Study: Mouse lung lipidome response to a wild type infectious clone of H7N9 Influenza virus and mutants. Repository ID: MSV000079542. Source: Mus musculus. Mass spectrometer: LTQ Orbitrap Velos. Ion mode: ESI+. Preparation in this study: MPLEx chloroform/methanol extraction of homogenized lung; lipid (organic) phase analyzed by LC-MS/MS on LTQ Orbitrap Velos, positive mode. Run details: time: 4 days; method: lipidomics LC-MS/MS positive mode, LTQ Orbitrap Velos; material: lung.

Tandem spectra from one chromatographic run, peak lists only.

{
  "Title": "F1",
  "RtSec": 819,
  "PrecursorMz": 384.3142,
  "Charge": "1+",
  "peaks": {"103.0694": 20, "175.0344": 9, "227.0341": 36, "321.2330": 5, "337.0476": 20, "339.1858": 100, "366.2138": 17, "367.3117": 7}
}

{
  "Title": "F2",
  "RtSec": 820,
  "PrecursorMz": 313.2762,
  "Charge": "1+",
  "peaks": {"85.1163": 12, "91.1068": 46, "99.1334": 9, "109.0475": 31, "111.0771": 9, "116.8648": 8, "123.1068": 10, "125.1239": 11, "128.9984": 20, "137.1003": 14, "139.1506": 8, "143.1295": 8, "148.9977": 12, "165.1274": 12, "179.1603": 8, "183.1275": 57, "184.1368": 10, "201.0585": 22, "205.0079": 100, "207.2574": 17, "211.0570": 6, "221.2093": 12, "224.9998": 19, "225.9265": 8, "239.1529": 93, "253.1121": 70, "257.1669": 49, "267.1588": 19, "268.0688": 17, "270.1979": 11, "271.2966": 60, "281.2491": 31, "285.2441": 6, "295.1589": 94, "295.9234": 16, "296.9866": 9}
}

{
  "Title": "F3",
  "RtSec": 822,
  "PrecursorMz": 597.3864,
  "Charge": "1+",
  "peaks": {"193.0894": 14, "195.0575": 13, "220.1221": 12, "253.1318": 12, "355.1187": 14, "361.2995": 15, "409.2263": 13, "423.4031": 21, "435.3773": 13, "456.4356": 31, "459.2647": 12, "467.2949": 16, "479.4191": 13, "485.2385": 13, "504.3334": 61, "505.4329": 12, "509.4687": 26, "515.1481": 14, "516.3718": 24, "521.4760": 14, "523.2843": 22, "525.2288": 28, "534.4645": 54, "537.3985": 28, "538.2829": 31, "539.4460": 55, "541.2797": 52, "552.4313": 100, "553.2631": 32, "554.6792": 15, "561.2296": 23, "565.4078": 51, "567.3229": 19, "578.2970": 20, "579.5044": 78, "580.4655": 43}
}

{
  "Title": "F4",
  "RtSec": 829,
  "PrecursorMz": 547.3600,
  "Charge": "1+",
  "peaks": {"362.3661": 8, "405.3559": 5, "432.4304": 5, "487.3060": 22, "488.4855": 14, "501.1710": 5, "502.2831": 100, "503.0221": 8, "515.2495": 5, "528.7252": 5, "529.4388": 66, "530.3984": 75, "531.0129": 6}
}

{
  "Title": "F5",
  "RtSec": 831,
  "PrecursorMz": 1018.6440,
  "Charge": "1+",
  "peaks": {"347.2214": 4, "359.3286": 8, "431.2555": 8, "458.4563": 9, "463.3498": 8, "510.6020": 6, "516.2974": 5, "530.1179": 5, "531.3036": 74, "532.3199": 83, "533.2063": 7, "568.4439": 8, "683.1963": 8, "688.4589": 8, "872.5160": 6, "877.7041": 4, "881.5876": 5, "897.8037": 5, "930.4786": 6, "957.3099": 13, "972.7739": 5, "982.4493": 11, "984.9786": 6, "986.5625": 9, "1000.8732": 12, "1018.6399": 100}
}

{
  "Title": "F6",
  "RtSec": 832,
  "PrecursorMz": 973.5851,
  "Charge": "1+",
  "peaks": {"319.0813": 10, "375.1660": 53, "431.2338": 40, "487.2863": 100}
}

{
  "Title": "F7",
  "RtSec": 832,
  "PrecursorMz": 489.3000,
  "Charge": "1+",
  "peaks": {"319.1072": 8, "320.1126": 22, "321.1147": 20, "375.1703": 12, "376.1754": 63, "377.1782": 100, "433.2403": 9}
}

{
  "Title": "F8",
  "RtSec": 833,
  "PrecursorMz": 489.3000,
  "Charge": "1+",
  "peaks": {"376.1918": 6, "377.1878": 11, "432.2976": 31, "433.2443": 100, "434.0206": 6}
}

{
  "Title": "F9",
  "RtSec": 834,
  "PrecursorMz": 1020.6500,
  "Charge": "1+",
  "peaks": {"326.3757": 11, "365.0111": 26, "397.1897": 19, "496.6638": 15, "511.4341": 11, "531.3899": 29, "532.3586": 16, "533.3399": 40, "534.4587": 12, "543.3063": 20, "557.3564": 16, "591.2111": 23, "649.2857": 11, "705.5599": 10, "793.4879": 29, "820.2433": 15, "858.8167": 11, "873.3773": 23, "880.6588": 42, "890.0878": 20, "893.2240": 16, "894.4508": 24, "899.4060": 31, "920.8290": 100, "933.5000": 12, "939.0146": 13, "948.8667": 16, "961.1389": 10, "964.8311": 13, "969.5875": 18, "973.3378": 20, "974.7013": 10, "984.9757": 15, "1001.2849": 12, "1002.5864": 21, "1003.7340": 30}
}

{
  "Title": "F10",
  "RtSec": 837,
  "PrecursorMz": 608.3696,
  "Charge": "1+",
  "peaks": {"184.1123": 13, "262.3256": 19, "297.2752": 11, "323.2360": 13, "323.9333": 13, "422.4212": 12, "423.4529": 25, "429.2079": 16, "450.3859": 11, "467.3097": 22, "472.3412": 46, "476.3849": 15, "503.3074": 19, "507.3732": 20, "508.7245": 19, "510.4838": 42, "511.6682": 17, "521.3377": 26, "534.3622": 22, "541.5908": 26, "545.3903": 67, "548.3554": 56, "549.3620": 63, "550.4977": 31, "552.3234": 33, "553.2806": 25, "561.2579": 19, "563.3793": 51, "565.0309": 20, "572.3318": 16, "573.4394": 23, "579.2023": 11, "580.2747": 13, "590.4586": 54, "591.4194": 100, "600.1419": 11}
}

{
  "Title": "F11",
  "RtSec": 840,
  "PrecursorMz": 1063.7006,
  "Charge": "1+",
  "peaks": {"427.3611": 14, "457.3870": 26, "495.2264": 17, "503.4020": 9, "516.2806": 27, "539.1257": 12, "543.4294": 11, "550.2755": 12, "577.4788": 19, "673.6193": 11, "778.4032": 8, "809.3047": 9, "810.6299": 7, "821.6887": 13, "850.4680": 9, "910.5262": 12, "923.7797": 15, "928.5585": 10, "929.8490": 19, "934.6025": 24, "961.7584": 35, "971.5386": 21, "978.3629": 9, "984.7152": 10, "989.9012": 19, "1002.5128": 17, "1003.5089": 34, "1018.2822": 12, "1025.4520": 9, "1027.7786": 50, "1028.4313": 12, "1035.1366": 15, "1036.4924": 20, "1042.3862": 36, "1045.2626": 100, "1046.0284": 9}
}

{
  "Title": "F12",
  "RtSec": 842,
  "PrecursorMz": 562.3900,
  "peaks": {"317.9411": 4, "339.3043": 5, "362.3658": 25, "399.2405": 5, "431.2899": 10, "432.4153": 7, "457.1973": 7, "461.2061": 5, "470.4322": 7, "475.4937": 7, "487.2849": 73, "487.9767": 12, "489.2943": 16, "499.4878": 16, "502.3315": 14, "504.3887": 7, "506.4824": 16, "515.5314": 7, "516.5772": 11, "517.3942": 100, "518.2675": 8, "519.4080": 5, "520.3015": 14, "530.4082": 14, "544.3547": 40, "545.2455": 37}
}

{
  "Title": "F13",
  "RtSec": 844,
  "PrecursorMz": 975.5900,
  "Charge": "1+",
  "peaks": {"263.1030": 16, "264.0826": 11, "375.3494": 38, "376.2297": 19, "379.4131": 14, "389.0965": 37, "431.3108": 15, "432.4802": 48, "433.3702": 25, "473.2066": 24, "487.3455": 73, "488.3773": 100, "489.3599": 47, "516.3236": 8, "548.4397": 8, "590.3315": 12, "615.2872": 10, "671.3483": 47, "731.7252": 8, "790.6503": 18, "835.7784": 10, "854.2656": 22, "859.5499": 13, "878.0151": 9, "890.2067": 11, "890.8878": 16, "899.4227": 26, "902.6112": 14, "913.1877": 14, "915.4084": 17, "919.5295": 17, "921.8881": 8, "934.1591": 11, "939.4679": 12, "943.2881": 17, "957.7094": 60}
}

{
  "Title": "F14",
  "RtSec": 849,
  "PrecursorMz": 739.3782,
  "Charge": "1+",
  "peaks": {"252.2062": 13, "274.2670": 18, "299.1327": 15, "335.3332": 15, "337.2453": 13, "369.1856": 17, "409.4198": 17, "414.3133": 18, "434.3798": 12, "451.3968": 18, "472.8580": 15, "516.4964": 13, "528.2929": 18, "545.3384": 45, "554.5141": 50, "555.1240": 15, "572.1766": 20, "592.3640": 21, "598.6499": 35, "609.6323": 21, "633.3993": 12, "636.3682": 21, "637.0334": 13, "638.4952": 15, "641.6747": 19, "652.7538": 18, "664.0413": 19, "667.0741": 16, "676.4009": 31, "683.4288": 20, "695.4620": 20, "696.3828": 14, "703.3289": 27, "707.3755": 16, "721.4597": 100, "722.5087": 53}
}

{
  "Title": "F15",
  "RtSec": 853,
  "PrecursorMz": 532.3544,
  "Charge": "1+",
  "peaks": {"319.1097": 4, "375.1724": 100, "431.2348": 78, "487.2973": 25, "532.3544": 5}
}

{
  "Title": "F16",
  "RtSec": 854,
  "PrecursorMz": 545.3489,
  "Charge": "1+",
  "peaks": {"106.0501": 4, "133.0859": 8, "184.0732": 100, "185.0768": 34, "186.0775": 22, "247.2056": 6, "291.2319": 7}
}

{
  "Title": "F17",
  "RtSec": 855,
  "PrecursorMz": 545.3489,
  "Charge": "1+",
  "peaks": {"183.9726": 35, "185.0049": 17, "186.0620": 9, "361.3129": 13, "501.3063": 7, "528.3466": 66, "529.3687": 100}
}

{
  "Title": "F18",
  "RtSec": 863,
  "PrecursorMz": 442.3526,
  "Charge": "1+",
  "peaks": {"109.0385": 5, "123.0572": 10, "125.0947": 6, "133.0834": 4, "137.0945": 12, "144.0262": 6, "144.9753": 39, "151.0463": 11, "161.1371": 5, "165.1303": 7, "175.1418": 5, "179.0725": 4, "189.1122": 4, "219.1570": 4, "221.1526": 31, "239.1540": 89, "245.1634": 29, "263.1611": 25, "270.2658": 15, "271.1443": 20, "281.1889": 8, "299.2485": 8, "365.3309": 11, "379.3902": 19, "383.2834": 72, "397.2764": 100, "424.3758": 23, "425.3630": 13}
}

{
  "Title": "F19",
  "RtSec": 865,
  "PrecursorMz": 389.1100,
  "peaks": {"121.1015": 39, "149.0233": 63, "211.1921": 29, "255.1349": 30, "333.0869": 86, "333.1341": 100, "338.9844": 29, "377.6657": 33}
}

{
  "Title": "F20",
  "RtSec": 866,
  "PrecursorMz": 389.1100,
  "peaks": {"113.0785": 4, "173.1820": 8, "185.0408": 6, "193.2349": 12, "203.1040": 8, "210.0347": 8, "222.1048": 7, "224.0075": 7, "225.2746": 6, "226.2140": 6, "235.2391": 5, "248.1725": 16, "249.2050": 5, "270.2558": 13, "279.1111": 12, "297.1010": 9, "298.1651": 7, "305.3173": 7, "317.1866": 6, "325.2977": 14, "326.3649": 34, "329.1449": 17, "331.0299": 19, "332.3198": 28, "333.2353": 84, "339.2062": 6, "344.0702": 69, "347.9812": 6, "353.3125": 14, "356.3300": 4, "359.2172": 6, "361.1935": 11, "370.3551": 9, "371.2470": 100, "372.3133": 28}
}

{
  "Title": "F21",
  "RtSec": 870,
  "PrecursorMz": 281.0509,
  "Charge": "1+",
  "peaks": {"104.9637": 4, "111.1305": 4, "151.0982": 6, "155.1568": 4, "163.1825": 5, "167.1659": 4, "169.1019": 6, "179.1576": 5, "183.1304": 5, "197.1664": 6, "207.1771": 6, "217.2132": 5, "221.0911": 81, "223.1735": 6, "235.1806": 14, "236.1483": 5, "239.0986": 14, "245.1611": 34, "262.2436": 7, "263.1975": 100, "264.1257": 8}
}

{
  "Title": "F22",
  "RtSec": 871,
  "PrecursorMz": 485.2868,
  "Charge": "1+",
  "peaks": {"133.0860": 3, "165.0912": 2, "299.2232": 2, "329.1555": 1, "354.8249": 1, "371.9317": 1, "379.3925": 1, "485.2808": 100}
}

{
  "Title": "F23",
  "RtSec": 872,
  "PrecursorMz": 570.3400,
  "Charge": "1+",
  "peaks": {"104.1071": 48, "105.1105": 14, "124.9999": 8, "184.0733": 100, "185.0770": 35, "186.0777": 20, "509.2039": 8}
}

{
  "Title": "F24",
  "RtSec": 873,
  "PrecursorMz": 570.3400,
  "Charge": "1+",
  "peaks": {"184.0081": 12, "185.0046": 5, "385.3529": 5, "509.2417": 9, "552.3461": 100, "553.4055": 12}
}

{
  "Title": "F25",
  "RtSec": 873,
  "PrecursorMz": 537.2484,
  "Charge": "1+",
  "peaks": {"147.0654": 5, "149.0449": 75, "150.0434": 16, "167.0553": 16, "184.0733": 45, "185.0766": 4, "221.0844": 10, "222.0861": 8, "223.0634": 10, "224.0630": 5, "225.0424": 5, "239.0962": 5, "281.0512": 72, "282.0518": 73, "299.0619": 87, "300.0623": 100, "326.9672": 5, "327.9656": 8, "341.0184": 7, "342.0181": 12, "344.9765": 18, "345.9762": 22, "359.0305": 10, "360.0297": 14, "415.0367": 19, "416.0373": 68, "504.1060": 5}
}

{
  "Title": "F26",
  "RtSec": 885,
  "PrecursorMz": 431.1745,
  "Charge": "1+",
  "peaks": {"208.9341": 8, "215.0381": 9, "237.0226": 9, "241.1165": 12, "243.0959": 4, "271.1547": 17, "279.0680": 10, "311.3142": 6, "318.9077": 47, "320.8859": 64, "321.9244": 5, "335.1564": 53, "342.9830": 20, "353.1226": 5, "375.1030": 100, "386.3704": 6, "413.0935": 13}
}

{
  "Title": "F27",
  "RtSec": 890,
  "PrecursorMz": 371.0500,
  "peaks": {"129.0095": 8, "146.9524": 9, "195.0164": 13, "241.1529": 12, "259.1122": 35, "295.0351": 7, "310.9633": 6, "325.3707": 4, "328.9951": 59, "353.1571": 18, "355.0885": 100, "355.8575": 4}
}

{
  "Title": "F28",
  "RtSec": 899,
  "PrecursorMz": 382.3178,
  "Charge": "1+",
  "peaks": {"103.0169": 100, "175.0896": 46, "337.1631": 38, "364.3044": 30, "365.3329": 11}
}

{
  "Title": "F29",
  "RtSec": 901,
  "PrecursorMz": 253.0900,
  "peaks": {"97.0646": 5, "111.1433": 4, "125.1201": 5, "141.1404": 4, "151.0883": 6, "193.0009": 15, "194.9324": 42, "197.1305": 6, "207.1703": 18, "211.0312": 52, "217.0631": 19, "225.1258": 5, "235.1418": 100}
}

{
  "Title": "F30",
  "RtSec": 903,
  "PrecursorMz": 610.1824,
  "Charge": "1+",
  "peaks": {"149.0448": 15, "184.0731": 43, "221.0841": 28, "239.0948": 12, "266.9995": 5, "281.0510": 17, "285.0095": 28, "299.0616": 18, "344.9762": 4, "355.0696": 100, "400.9843": 10, "415.0371": 9, "418.9950": 6}
}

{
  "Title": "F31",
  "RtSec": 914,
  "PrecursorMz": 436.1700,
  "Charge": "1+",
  "peaks": {"299.0185": 11, "373.2000": 6, "390.2120": 15, "391.1255": 100}
}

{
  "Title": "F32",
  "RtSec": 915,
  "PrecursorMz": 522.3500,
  "peaks": {"104.1069": 51, "105.1103": 14, "184.0730": 100, "185.0768": 35, "186.0774": 25, "504.3352": 11, "522.3452": 40}
}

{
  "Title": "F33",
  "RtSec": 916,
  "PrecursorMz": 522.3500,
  "peaks": {"184.0268": 28, "185.0360": 11, "186.0275": 5, "502.4612": 4, "503.3874": 47, "504.3609": 100}
}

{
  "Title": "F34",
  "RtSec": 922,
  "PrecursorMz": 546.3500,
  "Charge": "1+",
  "peaks": {"184.0032": 6, "485.2036": 11, "528.3400": 46, "529.3707": 100}
}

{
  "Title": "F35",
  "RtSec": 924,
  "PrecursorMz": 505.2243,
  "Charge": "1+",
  "peaks": {"124.9998": 18, "128.9516": 14, "157.8669": 16, "163.0154": 22, "164.8389": 13, "185.1277": 48, "194.7910": 12, "199.2561": 16, "262.9310": 13, "273.2289": 35, "276.2853": 13, "348.8205": 13, "363.2802": 19, "364.2827": 30, "367.6560": 14, "424.2887": 15, "444.2591": 24, "445.2641": 100, "486.8843": 15, "487.2188": 18, "505.2301": 45}
}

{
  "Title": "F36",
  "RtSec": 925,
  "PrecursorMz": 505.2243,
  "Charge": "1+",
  "peaks": {"273.2061": 32, "362.2737": 7, "363.2970": 7, "364.2567": 11, "417.0721": 4, "442.3660": 9, "445.2206": 15, "460.2029": 10, "469.2836": 4, "485.2833": 6, "486.5276": 5, "487.3295": 78, "488.2922": 100}
}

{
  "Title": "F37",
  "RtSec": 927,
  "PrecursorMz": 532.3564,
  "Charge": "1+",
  "peaks": {"319.1093": 6, "375.1721": 100, "431.2346": 67, "487.2969": 18}
}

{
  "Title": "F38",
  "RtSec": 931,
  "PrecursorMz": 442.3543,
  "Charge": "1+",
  "peaks": {"145.0105": 4, "221.2811": 4, "239.2839": 10, "242.2258": 6, "245.1615": 4, "270.2713": 10, "271.1044": 17, "379.3299": 14, "383.2926": 6, "397.2840": 100, "424.3482": 17, "425.3316": 8}
}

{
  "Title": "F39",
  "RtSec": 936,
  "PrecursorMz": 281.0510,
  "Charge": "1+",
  "peaks": {"111.0583": 5, "139.0856": 5, "169.1637": 6, "175.2242": 4, "207.1833": 7, "211.0800": 5, "223.1410": 8, "235.2322": 15, "239.0966": 8, "245.2443": 34, "253.0550": 4, "263.2189": 100, "264.2428": 5}
}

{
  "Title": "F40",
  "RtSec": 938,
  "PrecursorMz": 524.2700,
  "peaks": {"339.3114": 16, "463.2720": 100, "464.2706": 11, "479.3291": 7, "481.2626": 92, "482.2964": 10, "505.4420": 7, "506.3229": 49, "507.4031": 5}
}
